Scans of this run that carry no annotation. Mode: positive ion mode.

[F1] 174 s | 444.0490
272.9726:53 280.0935:56 281.0214:42 290.9836:49 291.0678:67 292.0776:42 306.9765:40 312.1048:63 327.0254:88 344.0184:54 345.0481:100 362.0395:60 368.0378:45 442.1663:83

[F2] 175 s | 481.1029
136.0583:38 261.1013:19 263.0864:19 266.0770:43 268.0930:20 280.1087:21 312.1450:17 323.0452:19 327.0334:100 328.0229:31 345.0462:32 357.0449:27 365.0500:36 368.0503:43

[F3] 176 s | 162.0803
48.9246:3 66.0122:9 102.0406:9 103.0511:20 104.9428:3 105.0617:100 108.0466:3 116.0696:8 121.0441:10 123.0668:10 132.0313:8

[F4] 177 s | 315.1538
97.0208:15 110.0544:6 113.0509:13 123.0878:21 124.0208:6 134.0548:6 136.0586:13 137.0481:6 271.1533:7 279.0876:6 297.1442:17 299.1092:6 313.1163:12 315.1536:100

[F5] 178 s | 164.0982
105.0631:100 106.0748:6 106.9757:5 107.0364:19 108.0393:55 110.0620:18 112.0367:5 118.0525:12 120.0264:9 120.9522:7 121.0478:49 123.0900:15 132.0150:5 136.0716:22

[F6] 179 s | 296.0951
98.0521:13 108.0410:45 109.0525:12 111.0340:10 120.0563:16 123.0798:10 124.0376:11 136.0470:10 160.0675:10 260.0600:9 278.0851:60 280.0952:14 294.1192:72 296.0985:100

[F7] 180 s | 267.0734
94.0378:30 97.0694:15 106.0325:18 119.0301:83 120.0405:23 122.0679:16 130.0316:14 136.0583:100 140.0757:16 152.0648:14 174.0794:28 175.0877:16 248.0693:20 265.1026:19

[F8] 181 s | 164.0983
94.0313:20 96.0477:11 100.0700:17 105.0717:100 108.0412:12 109.0695:11 119.0365:13 120.0428:51 121.0455:12 122.0432:15 133.0632:16 152.0330:16 162.0714:10 164.1004:24

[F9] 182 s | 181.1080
91.0464:56 94.0266:52 96.0303:100 97.0371:31 98.1105:8 104.0438:22 107.0609:31 109.0366:22 125.0717:30 126.1338:11 133.0667:26 134.0007:28 140.0127:30 152.1122:26

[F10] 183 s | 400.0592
104.9546:16 110.0249:16 131.9733:17 136.0558:21 268.0931:49 301.0531:100 310.9663:17 316.0054:17 327.0439:16 344.0251:22 368.1487:16 384.0694:18 398.1442:35 398.3278:47

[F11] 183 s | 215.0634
91.0429:35 94.0404:34 96.0889:28 97.0337:100 99.0970:95 109.0888:36 110.0823:41 112.0206:26 113.0231:31 119.0212:41 120.0513:41 125.0452:33 126.0375:28 128.0884:32

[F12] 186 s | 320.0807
97.0139:3 110.0255:3 111.0349:3 121.0602:2 127.0802:2 135.0545:3 148.0514:3 274.1371:3 300.2359:3 301.1127:2 302.0765:12 303.0743:6 318.1192:4 320.0805:100

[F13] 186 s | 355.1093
110.0518:37 120.0351:44 123.0403:28 262.0924:33 264.0667:27 280.0938:33 293.0840:37 307.1345:30 315.0491:34 336.1225:100 336.2184:29 337.0898:43 338.0943:48 353.1229:29

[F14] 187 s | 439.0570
136.0627:77 268.0229:48 285.0652:62 288.0254:74 289.9589:66 294.1284:61 307.1071:48 322.0857:44 339.0267:55 346.0010:47 347.0137:67 365.0148:100 421.0374:70 422.1382:51

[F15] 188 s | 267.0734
94.0410:47 101.0248:23 108.0452:32 108.0840:28 109.0586:26 110.0162:22 112.0317:100 115.0663:40 118.0348:26 119.0358:60 131.0595:27 148.0703:25 154.0564:23 265.1075:40

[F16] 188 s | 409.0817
96.9226:13 109.0679:17 125.0668:16 136.0551:53 164.0957:23 254.9996:30 267.0863:29 268.0935:16 273.0164:16 277.0958:23 296.0374:37 363.0892:15 381.0826:100 404.0959:34

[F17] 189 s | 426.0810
148.0688:34 156.9937:34 271.0528:55 272.0005:38 272.0750:54 273.0085:39 280.0877:100 297.0042:61 305.0776:39 324.0707:59 325.0723:35 338.0495:37 378.1176:34 424.1644:45

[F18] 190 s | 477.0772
124.0325:25 275.9685:33 278.1113:23 283.0677:80 284.0694:34 307.0952:31 322.0278:26 348.1018:21 363.0734:28 365.0616:20 381.0714:100 382.0904:31 404.1000:35 471.1088:20

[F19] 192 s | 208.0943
92.0185:19 94.0405:44 101.0193:56 103.0613:22 105.0660:100 106.0794:17 108.0498:73 109.0477:33 118.0377:37 119.0303:39 120.0377:14 130.0628:16 135.0653:35 136.0681:16

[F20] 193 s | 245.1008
97.0694:8 98.0526:15 103.0470:5 108.0634:6 111.0371:7 114.0567:6 119.0290:4 125.0679:100 126.0712:13 127.0435:5 136.0569:10 153.1098:5 181.0947:19 186.0735:4

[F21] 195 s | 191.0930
101.0139:22 102.0288:71 103.0441:100 105.0555:36 108.0342:39 112.0386:69 114.0362:43 115.0534:31 117.0591:26 119.0479:51 121.0559:34 126.0706:21 131.0968:29 137.0497:37

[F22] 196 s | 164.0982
92.0329:10 94.0391:36 103.0502:15 104.0359:12 105.0674:100 106.0675:13 108.0358:34 109.0583:9 119.0346:26 120.0416:36 121.0519:16 122.0635:28 123.0650:14 164.0948:36

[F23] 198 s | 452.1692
108.0448:32 148.0649:13 162.0763:100 267.0724:38 298.1087:25 307.0632:13 333.1378:15 340.1115:15 375.0103:13 382.2137:16 388.1331:17 403.0654:15 417.2239:14 450.1563:13

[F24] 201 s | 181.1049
94.0429:22 95.0497:42 97.9588:27 98.0579:46 103.0407:49 106.0607:25 107.0521:29 115.0556:21 117.1000:19 119.0405:21 120.0409:26 121.0474:24 122.0574:36 125.0662:100

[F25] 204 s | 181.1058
93.0486:67 94.0335:18 97.9641:40 107.0395:64 109.0498:35 113.9604:48 119.0331:87 121.0607:32 125.0730:100 136.0882:40 138.0630:35 145.0953:27 146.0971:36 148.0598:34

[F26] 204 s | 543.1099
136.0589:32 267.0786:22 295.0240:34 296.0935:70 297.1182:39 298.1109:79 299.0937:41 300.1094:55 301.1703:97 302.0939:25 317.0274:82 340.1244:25 375.0751:23 543.1053:100

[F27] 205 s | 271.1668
94.0299:21 105.0114:20 109.0732:100 112.0879:23 113.0329:17 114.0397:24 119.0303:33 120.0258:23 123.0905:33 124.0847:32 126.0478:21 136.0601:44 137.9466:24 144.0425:18

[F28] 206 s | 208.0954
92.0192:8 94.0336:32 95.0337:14 103.0511:11 105.0672:17 108.0535:73 109.0469:80 118.0410:24 119.0330:100 120.0405:26 135.0603:26 136.0569:19 146.0475:9 162.0754:57

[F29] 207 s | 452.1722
94.0269:4 109.0731:5 121.0543:6 125.0691:10 135.0640:20 136.0608:4 137.0551:5 144.0393:7 162.0793:100 163.0767:5 208.0789:12 267.0720:5 317.0092:4 407.0989:4

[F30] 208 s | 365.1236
118.0842:6 119.0342:9 135.0441:3 136.0585:4 265.0735:3 287.9442:3 301.1321:3 302.0748:3 303.0726:3 304.1103:4 305.1392:3 347.1062:36 348.1158:13 365.1233:100

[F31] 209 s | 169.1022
93.0710:41 96.0758:25 97.0572:41 98.0603:100 99.0532:71 106.0528:36 109.0375:24 125.1243:19 142.8143:13 144.0921:19 150.0969:37 169.1023:31

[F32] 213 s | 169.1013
94.1219:12 95.9539:6 96.0759:100 97.0670:21 97.8637:11 98.0584:87 99.0719:17 104.0454:16 106.0605:11 108.0403:10 111.0490:22 114.1014:21 123.0531:19 125.0699:10

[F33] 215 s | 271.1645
96.0731:5 97.0517:7 108.0483:4 108.0869:5 109.0726:32 110.0626:4 113.0221:10 121.0833:7 123.0965:5 128.0781:4 136.0986:4 137.0637:5 155.0852:9 271.1634:100

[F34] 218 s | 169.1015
93.0434:8 94.0579:6 95.0475:9 96.0762:76 97.0315:8 97.0798:7 98.0554:100 99.0542:10 100.0851:9 107.0901:9 121.0135:8 126.0757:8 141.1006:26 152.0585:7

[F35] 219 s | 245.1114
97.0652:3 98.0541:13 110.0233:6 125.0683:100 126.0721:10 127.0491:14 153.0978:3 181.1002:30 182.0999:5

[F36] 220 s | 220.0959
91.0493:6 93.0477:6 94.0347:12 103.0534:4 107.0465:100 108.0452:13 109.0511:6 112.0288:5 113.0260:10 118.0623:5 119.0318:46 121.0476:16 136.0614:10 162.0767:9

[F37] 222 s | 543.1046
296.1081:11 297.1300:23 298.1048:14 299.1067:13 300.1006:13 301.1801:72 302.1140:12 317.0257:38 340.0372:25 341.0552:8 425.0656:8 479.1012:12 541.1162:17 543.1046:100

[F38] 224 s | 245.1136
98.0552:12 125.0688:100 126.0700:10 127.0479:6 153.0995:4 181.1007:36 182.1012:5

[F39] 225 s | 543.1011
278.0922:8 296.0736:8 297.1257:15 298.1087:15 299.0373:8 299.1165:12 300.1537:8 301.1690:29 302.1523:12 317.0138:29 318.0267:10 340.0370:19 479.0975:21 543.1032:100

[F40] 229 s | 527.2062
123.0761:4 136.0602:13 162.0809:5 264.1037:6 265.1145:3 281.1062:15 282.1193:100 283.1185:23 284.1140:5 286.1234:2

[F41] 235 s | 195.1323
93.0372:22 96.0409:100 98.0436:32 105.0676:19 106.0497:41 108.0480:62 109.0644:48 111.0401:23 117.0416:18 118.0617:18 124.0751:22 125.0208:20 136.0726:16 142.0957:16

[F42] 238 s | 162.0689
93.0402:26 103.0477:6 104.0642:14 105.0664:100 105.9697:6 106.0554:25 109.0196:8 112.0175:11 112.9577:12 120.0501:68 144.0624:12

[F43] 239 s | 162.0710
91.0472:18 93.0430:22 94.0563:16 100.0694:3 103.0483:33 103.9437:4 105.0693:100 105.8892:3 106.0705:12 117.0556:16 118.0666:34 120.0559:85

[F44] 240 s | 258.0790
91.0453:16 95.0537:12 100.0678:100 105.0216:11 105.0736:14 110.0468:16 114.0852:12 119.0310:11 130.0745:14 135.0908:14 138.0537:16 139.1194:12 146.0692:14 256.1791:13

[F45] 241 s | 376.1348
100.0648:60 103.0561:52 107.0535:95 108.0630:72 266.1219:56 275.1708:68 278.1270:56 279.1543:59 300.1129:65 357.1367:79 357.2515:66 358.0995:62 360.1381:53 374.1435:100

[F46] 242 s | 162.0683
93.0413:20 99.0990:2 100.0744:11 103.0439:22 105.0685:80 106.1115:7 109.0317:10 115.0593:12 120.0535:100 121.0466:12 122.0624:11 136.0479:15 145.0810:13

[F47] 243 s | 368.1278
107.0456:20 136.0570:100 137.0363:19 255.0750:20 268.1028:19 279.0959:25 281.0047:17 306.1536:19 327.0330:30 336.1336:17 348.0846:17 349.1047:33 353.3428:19 366.1422:91

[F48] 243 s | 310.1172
94.0377:12 95.0399:13 95.0864:10 100.0734:13 105.0663:15 107.0400:31 108.0460:11 119.0352:24 136.0595:27 264.1148:12 293.1086:21 294.0713:14 308.1228:47 310.1161:100

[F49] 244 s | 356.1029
136.0523:27 276.0882:20 290.0872:25 293.1606:17 294.1125:23 314.0828:18 320.0764:59 322.1042:18 336.1090:23 337.0851:52 338.0829:100 339.1214:19 340.0963:37 354.1336:55

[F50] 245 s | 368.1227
97.0267:6 105.0526:6 116.0444:6 136.0626:42 154.1185:6 265.1303:7 266.0770:7 322.1099:6 332.1555:7 349.1124:8 350.1446:11 351.1139:8 366.1371:20 368.1236:100

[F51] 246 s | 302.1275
94.0629:42 97.0289:100 99.0382:61 106.0592:43 109.0446:60 111.0424:50 123.0800:50 130.0597:44 136.0531:88 268.0947:53 283.0963:66 284.1032:80 287.0968:49 300.0779:48

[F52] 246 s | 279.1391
91.0491:38 92.0353:20 94.0288:29 100.0621:26 103.0402:22 107.0464:100 119.0354:25 121.0244:41 157.0171:24 259.1031:23 261.0915:93 262.0983:30 264.0895:20 277.1115:48

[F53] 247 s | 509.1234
107.0599:53 271.1501:45 274.1099:89 275.1160:73 276.1618:77 277.1042:100 306.0517:52 334.1270:48 335.0674:52 368.1163:78 380.0494:51 490.1292:58 491.1657:55 507.1895:86

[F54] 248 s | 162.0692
65.0876:7 93.0258:4 94.0530:5 95.9212:2 101.0684:5 103.0455:14 105.0655:41 106.0534:8 117.0600:5 120.0516:100 121.0563:13

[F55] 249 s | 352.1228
119.0425:20 121.0626:22 123.0378:18 136.0563:74 138.0112:27 266.0885:33 267.0507:24 290.0840:27 294.0754:20 314.1245:24 334.1273:23 335.1180:32 336.1011:75 350.1391:100

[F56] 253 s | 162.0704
90.0382:5 93.0390:28 94.0459:6 103.0286:6 104.0471:6 105.0693:20 106.0438:4 108.1058:5 118.0919:6 119.0310:5 120.0539:100 121.0532:13 145.0491:5 162.0743:5

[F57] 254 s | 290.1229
104.0571:24 109.0420:21 113.0326:28 118.9933:24 119.0558:21 121.0390:35 136.0556:100 137.0621:19 272.1242:27 273.1125:26 275.1033:25 279.0572:21 288.1357:33 288.2572:21

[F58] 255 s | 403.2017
103.0468:7 108.0384:7 109.0847:6 118.0621:5 265.1534:5 266.0999:7 271.0206:8 310.0721:5 319.1950:5 338.0748:6 340.1106:5 386.1434:6 401.1256:9 403.2017:100

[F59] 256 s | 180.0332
93.0376:19 95.0139:100 96.0244:14 97.9552:20 104.0458:13 109.0471:15 112.0152:44 113.0312:18 120.0584:41 121.0623:40 125.0697:17 129.9890:18 154.0465:19 161.0670:15

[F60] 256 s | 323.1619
97.0663:8 100.0673:7 103.0506:9 105.0689:31 123.0795:8 136.0734:10 261.0885:10 277.1485:8 287.0714:12 304.1106:9 306.1108:16 307.1042:10 321.1312:26 323.1611:100

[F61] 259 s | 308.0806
97.0014:32 100.0669:28 105.0657:63 107.0495:28 112.0662:36 119.0554:31 126.0389:35 136.0590:100 274.1036:34 288.1118:47 289.0823:42 290.1055:47 291.1346:52 292.1129:32

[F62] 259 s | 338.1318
105.0645:13 108.0403:5 119.0336:6 136.0564:13 255.0631:5 261.0652:6 274.0845:7 292.1038:5 302.0975:7 303.1024:5 320.1332:100 321.1275:14 323.1404:6 336.1035:18

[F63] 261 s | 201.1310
91.0459:10 97.0780:12 99.0339:11 103.0428:11 107.0601:12 109.0228:100 114.0933:15 115.0518:54 116.0639:26 117.0577:14 123.0745:77 124.0808:20 128.0600:16 143.0720:19

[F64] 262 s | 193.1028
90.0221:36 94.0616:45 96.0685:42 103.0511:54 104.0486:54 105.0504:45 106.0570:85 108.0592:47 111.0492:50 117.0504:76 130.0619:100 133.0773:41 147.0953:50 149.0958:51

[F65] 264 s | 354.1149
103.0530:13 105.0621:15 136.0591:34 268.0972:13 276.0904:42 278.1023:27 291.1060:19 294.0915:26 309.1088:20 336.1161:90 337.1157:42 338.1371:17 352.1338:21 354.1132:100

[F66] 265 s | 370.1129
105.0395:93 106.0781:31 136.0561:43 137.0354:22 266.0846:26 278.1104:21 300.0558:21 306.1315:27 307.1385:22 309.1103:22 351.1376:20 352.1195:31 354.1018:23 368.1282:100

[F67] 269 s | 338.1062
105.0762:19 109.0705:14 111.0435:24 119.0599:13 120.0418:18 136.0534:13 146.0896:13 174.0711:15 266.0871:89 275.1816:13 293.1184:15 320.1169:100 321.0968:18 336.1280:51

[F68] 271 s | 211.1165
91.0470:29 96.0389:48 98.0547:100 99.0810:19 100.0295:21 105.0636:38 107.0564:30 112.0276:20 114.0884:32 115.0494:88 116.0554:20 122.0921:41 124.1069:20 138.1653:17

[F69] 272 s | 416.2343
105.0646:8 136.0675:18 148.0553:9 260.0869:7 279.1536:6 280.1089:26 281.0964:6 349.0422:10 369.2158:10 386.2506:6 397.2131:6 399.2112:6 414.1650:10 416.2325:100

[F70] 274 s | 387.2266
98.0533:56 100.0610:27 105.0611:31 110.0526:22 111.0536:23 126.0824:22 321.0959:24 341.2052:23 342.2058:29 359.2203:100 361.2339:24 369.2105:90 370.1833:49 385.1085:30

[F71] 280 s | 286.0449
93.0247:13 105.0638:14 108.0422:100 109.0476:11 119.0329:15 130.0635:19 131.0563:12 135.0558:64 136.0626:65 137.0434:11 268.0978:13 270.1010:20 284.0873:12 286.0465:43

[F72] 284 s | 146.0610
99.0174:42 112.0159:71 113.0224:100 115.0376:38 117.0304:15 118.0644:32 120.0373:51 126.0305:45 128.0150:28

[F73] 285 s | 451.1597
98.0515:19 119.0386:31 136.0612:33 254.0969:22 272.1176:39 281.0980:18 298.1129:15 316.1017:100 317.1172:28 318.0696:13 433.2155:16 434.1024:13 449.1848:20 451.1634:85

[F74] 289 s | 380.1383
110.0542:16 128.0590:15 275.1093:12 276.0903:12 333.1080:17 346.0865:18 360.1411:14 361.1201:13 362.1074:26 363.1275:18 364.1439:14 365.1266:14 378.1598:72 380.1328:100

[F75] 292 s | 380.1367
91.0520:15 107.0502:10 108.0501:9 109.0400:10 119.0330:18 121.0254:8 136.0603:29 262.0793:11 336.1389:9 360.1620:9 362.1128:9 363.1293:17 378.1251:16 380.1349:100

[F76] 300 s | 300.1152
91.0519:23 92.0544:23 93.0500:23 95.0020:39 100.0702:21 107.1005:22 119.0295:35 121.0804:33 122.0667:29 136.0674:69 280.1142:32 282.1090:100 283.1191:25 298.1161:85

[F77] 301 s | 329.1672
91.0450:5 118.0549:4 136.0654:4 266.0941:4 269.1191:4 279.0771:4 282.1145:6 285.1246:4 296.0663:5 309.1274:4 311.1601:12 313.1277:4 327.1535:8 329.1650:100

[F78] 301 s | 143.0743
91.0417:6 97.0005:9 97.0737:8 98.0044:16 98.0450:15 99.0247:5 112.0167:43 112.1245:3 113.0274:100 114.0318:8 116.0629:8 117.0719:8 126.0372:12

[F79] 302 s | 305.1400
92.0512:30 107.0488:44 110.0551:40 111.0472:37 121.0167:31 125.0701:46 136.0695:32 277.1174:100 285.1754:73 286.1629:62 286.2742:30 287.1865:32 289.1212:70 303.1156:58

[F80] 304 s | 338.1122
110.0553:4 127.0390:3 136.0601:9 264.0875:2 266.0888:30 267.0992:7 274.1067:2 275.1153:3 282.0644:3 305.1289:3 320.0945:14 321.1043:5 336.1147:11 338.1090:100

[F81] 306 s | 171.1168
93.0683:10 96.0734:24 97.0567:32 98.0900:100 99.0855:14 103.0317:9 105.0359:9 107.0550:15 108.0707:9 108.8466:5 111.0828:10 112.0160:15 114.0899:27 127.0466:10

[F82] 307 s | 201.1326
97.0735:13 102.0875:82 108.0460:12 109.0239:100 110.0636:12 111.0857:22 113.0320:15 114.0001:19 120.0680:17 123.0994:10 124.0557:18 127.0368:24 128.0920:15 130.0888:10

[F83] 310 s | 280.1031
94.0392:22 103.0440:12 107.0560:9 108.0520:14 109.0674:11 111.0326:8 114.0369:9 119.0258:10 120.0835:13 130.0628:9 135.0620:11 148.0489:7 278.1451:8 280.1020:100

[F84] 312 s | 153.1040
91.0494:22 94.0571:31 95.0583:73 96.0663:15 107.0591:54 108.0616:40 110.0889:26 111.0587:23 121.0707:29 122.0856:50 123.0870:100 124.0928:36 135.0911:83 136.0919:17

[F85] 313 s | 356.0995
95.0071:8 105.0606:9 107.0569:9 118.0647:7 119.0368:16 121.0284:41 135.0728:9 136.0592:100 286.0148:7 292.0975:7 299.1025:11 326.1608:8 338.1234:10 354.1434:23

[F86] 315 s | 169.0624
97.0596:88 98.0326:12 98.0938:99 109.0727:26 114.0858:74 123.0547:18 125.0470:21 126.0909:54 131.0005:19 133.9972:17 135.0259:29 135.1302:24 146.1747:10 152.0309:100

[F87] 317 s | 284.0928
91.0418:11 95.0554:10 103.0421:34 107.0509:11 108.0491:11 123.0536:11 130.0647:100 134.0554:9 137.0634:13 158.0596:24 266.0662:9 267.0885:39 268.1057:17 282.1046:24

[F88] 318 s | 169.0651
94.0615:62 96.0654:33 97.0791:44 98.0491:30 100.0615:36 102.0355:36 118.0664:35 121.0718:67 132.0379:41 133.0715:36 135.0858:34 137.0952:46 152.0339:100 152.1061:36

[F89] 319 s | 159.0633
102.0465:35 103.0567:24 116.9786:15 130.0647:100

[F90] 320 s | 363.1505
105.0782:5 107.0488:11 119.0354:7 136.0647:7 261.1208:57 262.1190:8 318.1217:8 334.0469:8 343.1564:5 344.1312:15 345.1038:5 347.1540:8 361.1546:16 363.1542:100

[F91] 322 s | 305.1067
97.0067:3 110.0715:1 111.0169:2 112.0279:2 122.0682:5 123.0793:3 136.0577:3 261.0906:2 277.1119:31 278.1085:4 279.1174:1 287.1099:1 303.1253:1 305.1063:100

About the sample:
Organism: Niallia circulans
MS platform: micrOTOF-Q II
Preparation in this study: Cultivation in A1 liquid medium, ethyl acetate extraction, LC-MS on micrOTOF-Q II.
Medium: A1 liquid medium
Material: culture extract
Extract: ethyl acetate
Title: Dataset Creation from GNPS Molcular Networking - LOTE03
